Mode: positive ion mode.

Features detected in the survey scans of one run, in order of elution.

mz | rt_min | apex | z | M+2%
186.953 | 4.20 | 3.3e1 | - | -
112.010 | 4.21 | 1.2e1 | - | -
171.992 | 4.22 | 1.2e1 | - | -
655.171 | 4.23 | 5.6e1 | - | -
757.200 | 4.23 | 3.7e1 | - | -
115.961 | 4.23 | 1.6e1 | - | -
169.980 | 4.23 | 1.4e1 | - | -
493.122 | 4.24 | 4.7e1 | - | -
112.957 | 4.24 | 1.0e1 | - | -
111.984 | 4.25 | 1.3e1 | - | -
168.062 | 4.27 | 1.4e1 | - | -
1227.241 | 4.28 | 1.4e1 | - | -
331.162 | 4.28 | 1.0e1 | - | -
449.098 | 4.29 | 4.1e1 | - | -
1213.267 | 4.29 | 3.0e1 | - | -
646.092 | 4.29 | 1.5e1 | - | -
648.563 | 4.30 | 2.8e1 | - | -
599.368 | 4.30 | 3.5e1 | - | -
945.644 | 4.30 | 2.2e1 | - | -
325.045 | 4.30 | 2.0e1 | - | -
114.963 | 4.33 | 1.0e1 | - | -
110.016 | 4.34 | 1.2e1 | - | -
141.957 | 4.36 | 4.1e1 | - | -
111.979 | 4.36 | 1.7e1 | - | -
593.139 | 4.37 | 1.9e1 | - | -
105.031 | 4.38 | 2.5e1 | - | -
406.052 | 4.39 | 3.3e1 | - | -
484.219 | 4.40 | 4.2e1 | - | -
664.071 | 4.41 | 3.8e1 | - | -
771.179 | 4.41 | 3.3e1 | - | -
790.886 | 4.41 | 1.8e1 | - | -
1434.284 | 4.41 | 3.5e1 | - | -
577.136 | 4.41 | 1.6e1 | - | -
1304.240 | 4.42 | 4.8e1 | - | -
464.118 | 4.42 | 4.7e1 | - | -
648.147 | 4.42 | 4.3e1 | - | -
1465.299 | 4.42 | 3.6e1 | - | -
801.185 | 4.42 | 3.4e1 | - | -
652.120 | 4.42 | 1.7e1 | 2 | -
483.235 | 4.43 | 6.0e1 | - | -
840.109 | 4.43 | 4.4e1 | - | -
819.177 | 4.44 | 5.2e1 | 1 | -
1271.305 | 4.44 | 3.7e1 | 1 | -
657.157 | 4.44 | 1.9e1 | - | -
373.221 | 4.44 | 1.2e1 | - | -
579.161 | 4.45 | 4.5e1 | 1 | -
421.059 | 4.45 | 2.0e1 | - | -
804.419 | 4.46 | 1.3e1 | - | -
154.984 | 4.46 | 9.9e0 | - | -
611.151 | 4.47 | 3.3e1 | - | -
111.983 | 4.48 | 1.8e1 | - | -
737.067 | 4.49 | 2.9e1 | - | -
117.934 | 4.49 | 1.1e1 | - | -
612.140 | 4.49 | 9.1e0 | - | -
128.952 | 4.50 | 5.2e1 | - | -
156.962 | 4.51 | 1.1e1 | - | -
801.214 | 4.52 | 5.7e1 | - | -
112.015 | 4.52 | 1.5e1 | - | -
597.175 | 4.53 | 1.6e1 | - | -
114.969 | 4.53 | 1.3e1 | - | -
111.017 | 4.54 | 3.9e1 | - | -
594.153 | 4.56 | 1.4e1 | - | -
143.958 | 4.57 | 1.4e1 | - | -
496.209 | 4.57 | 1.4e1 | - | -
110.017 | 4.57 | 1.8e1 | - | -
112.956 | 4.57 | 1.2e1 | - | -
758.194 | 4.59 | 4.2e1 | - | -
145.922 | 4.59 | 1.3e1 | - | -
130.964 | 4.60 | 5.9e1 | - | -
788.187 | 4.60 | 2.5e1 | - | -
112.013 | 4.61 | 2.5e1 | - | -
115.964 | 4.61 | 1.6e1 | - | -
158.002 | 4.61 | 1.5e1 | - | -
128.949 | 4.62 | 5.8e1 | - | -
100.505 | 4.62 | 1.4e1 | - | -
117.936 | 4.63 | 1.3e1 | - | -
437.981 | 4.63 | 1.3e1 | - | -
182.972 | 4.63 | 1.8e1 | - | -
186.950 | 4.64 | 3.6e1 | - | -
233.084 | 4.64 | 1.2e1 | - | -
358.144 | 4.65 | 3.9e1 | - | -
112.955 | 4.66 | 1.4e1 | - | -
115.959 | 4.66 | 1.1e1 | - | -
594.136 | 4.67 | 2.9e1 | - | -
789.207 | 4.67 | 2.6e1 | - | -
158.000 | 4.67 | 1.4e1 | - | -
609.169 | 4.68 | 3.3e1 | - | -
577.150 | 4.69 | 4.8e1 | 1 | -
788.195 | 4.69 | 4.6e1 | - | -
165.054 | 4.69 | 3.4e1 | - | -
540.227 | 4.70 | 1.6e1 | - | -
469.169 | 4.71 | 1.0e1 | - | -
655.167 | 4.75 | 4.5e1 | - | -
145.928 | 4.75 | 1.7e1 | - | -
448.094 | 4.75 | 1.0e1 | - | -
595.157 | 4.76 | 5.2e1 | - | -
112.013 | 4.76 | 1.8e1 | - | -
479.115 | 4.77 | 2.4e1 | - | -
578.135 | 4.77 | 1.7e1 | - | -
337.060 | 4.77 | 1.3e1 | - | -
321.052 | 4.78 | 3.1e1 | - | -
787.222 | 4.78 | 1.3e1 | - | -
156.963 | 4.78 | 1.1e1 | - | -
141.956 | 4.79 | 4.5e1 | - | -
111.977 | 4.79 | 2.4e1 | - | -
115.964 | 4.82 | 1.7e1 | - | -
117.940 | 4.82 | 1.1e1 | - | -
143.959 | 4.82 | 9.7e0 | - | -
112.958 | 4.83 | 1.5e1 | - | -
823.190 | 4.84 | 6.1e1 | - | -
678.084 | 4.84 | 3.4e1 | - | -
854.112 | 4.85 | 6.1e1 | - | -
679.075 | 4.85 | 2.7e1 | - | -
806.368 | 4.85 | 1.8e1 | - | -
177.051 | 4.86 | 5.6e1 | - | -
428.056 | 4.86 | 3.1e1 | - | -
812.660 | 4.86 | 2.9e1 | - | -
741.598 | 4.86 | 1.1e1 | - | -
1594.313 | 4.87 | 5.4e1 | 1 | -
1541.373 | 4.87 | 5.0e1 | - | -
745.199 | 4.87 | 4.4e1 | - | -
840.124 | 4.87 | 1.9e1 | - | -
816.176 | 4.87 | 1.0e1 | - | -
1564.333 | 4.88 | 4.3e1 | 1 | -
1263.303 | 4.88 | 3.7e1 | - | -
413.567 | 4.88 | 1.3e1 | - | -
413.052 | 4.89 | 4.6e1 | - | -
797.653 | 4.89 | 3.7e1 | 2 | -
785.182 | 4.89 | 2.7e1 | - | -
1264.333 | 4.89 | 2.3e1 | - | -
1626.308 | 4.89 | 1.7e1 | 1 | -
839.638 | 4.89 | 1.0e1 | - | -
915.106 | 4.89 | 1.0e1 | - | -
169.976 | 4.90 | 1.1e1 | - | -
128.947 | 4.90 | 3.8e1 | - | -
650.065 | 4.90 | 1.1e1 | - | -
184.978 | 4.90 | 1.0e1 | - | -
110.014 | 4.91 | 1.4e1 | - | -
509.124 | 4.92 | 3.4e1 | - | -
677.157 | 4.92 | 2.5e1 | - | -
112.010 | 4.92 | 1.8e1 | - | -
463.118 | 4.93 | 4.9e1 | - | -
186.954 | 4.94 | 2.8e1 | - | -
596.136 | 4.94 | 1.7e1 | - | -
145.922 | 4.94 | 1.2e1 | - | -
159.960 | 4.95 | 1.3e1 | - | -
114.965 | 4.96 | 1.3e1 | - | -
112.013 | 4.96 | 1.7e1 | - | -
100.507 | 4.96 | 1.6e1 | - | -
207.074 | 4.96 | 1.6e1 | - | -
115.958 | 4.97 | 2.0e1 | - | -
581.150 | 4.98 | 2.7e1 | - | -
171.996 | 4.98 | 1.3e1 | - | -
169.976 | 4.98 | 1.3e1 | - | -
139.985 | 4.98 | 1.1e1 | - | -
182.184 | 4.99 | 4.8e1 | - | -
438.100 | 5.02 | 4.7e1 | - | -
114.972 | 5.02 | 1.2e1 | - | -
642.195 | 5.03 | 1.8e1 | - | -
110.016 | 5.03 | 1.4e1 | - | -
819.380 | 5.04 | 1.7e1 | - | -
569.303 | 5.05 | 4.3e1 | - | -
733.109 | 5.06 | 1.0e1 | - | -
331.078 | 5.07 | 1.6e1 | - | -
157.997 | 5.08 | 1.6e1 | - | -
117.945 | 5.08 | 1.2e1 | - | -
100.508 | 5.08 | 1.2e1 | - | -
509.113 | 5.09 | 4.3e1 | - | -
156.964 | 5.10 | 1.2e1 | - | -
177.050 | 5.11 | 1.4e1 | - | -
596.147 | 5.14 | 1.8e1 | - | -
145.928 | 5.14 | 1.7e1 | - | -
112.012 | 5.15 | 1.8e1 | - | -
115.963 | 5.15 | 1.6e1 | - | -
595.161 | 5.16 | 5.1e1 | - | -
112.962 | 5.17 | 1.3e1 | - | -
639.183 | 5.18 | 5.9e1 | - | -
839.058 | 5.18 | 9.1e0 | - | -
141.959 | 5.19 | 3.4e1 | - | -
111.976 | 5.20 | 2.2e1 | - | -
169.972 | 5.20 | 1.5e1 | - | -
117.955 | 5.20 | 1.2e1 | - | -
128.949 | 5.22 | 6.2e1 | - | -
625.165 | 5.22 | 1.4e1 | - | -
123.041 | 5.23 | 2.4e1 | - | -
112.012 | 5.23 | 1.9e1 | - | -
130.965 | 5.24 | 6.2e1 | - | -
801.213 | 5.24 | 1.9e1 | - | -
263.964 | 5.25 | 3.0e1 | - | -
105.031 | 5.25 | 2.8e1 | - | -
111.521 | 5.25 | 9.5e0 | - | -
247.970 | 5.26 | 1.5e1 | - | -
876.096 | 5.29 | 1.6e1 | - | -
163.037 | 5.29 | 1.1e1 | - | -
1007.232 | 5.29 | 3.9e1 | - | -
525.116 | 5.29 | 2.4e1 | - | -
112.015 | 5.29 | 2.1e1 | - | -
589.050 | 5.29 | 2.1e1 | - | -
1531.264 | 5.30 | 3.6e1 | - | -
633.067 | 5.31 | 3.1e1 | - | -
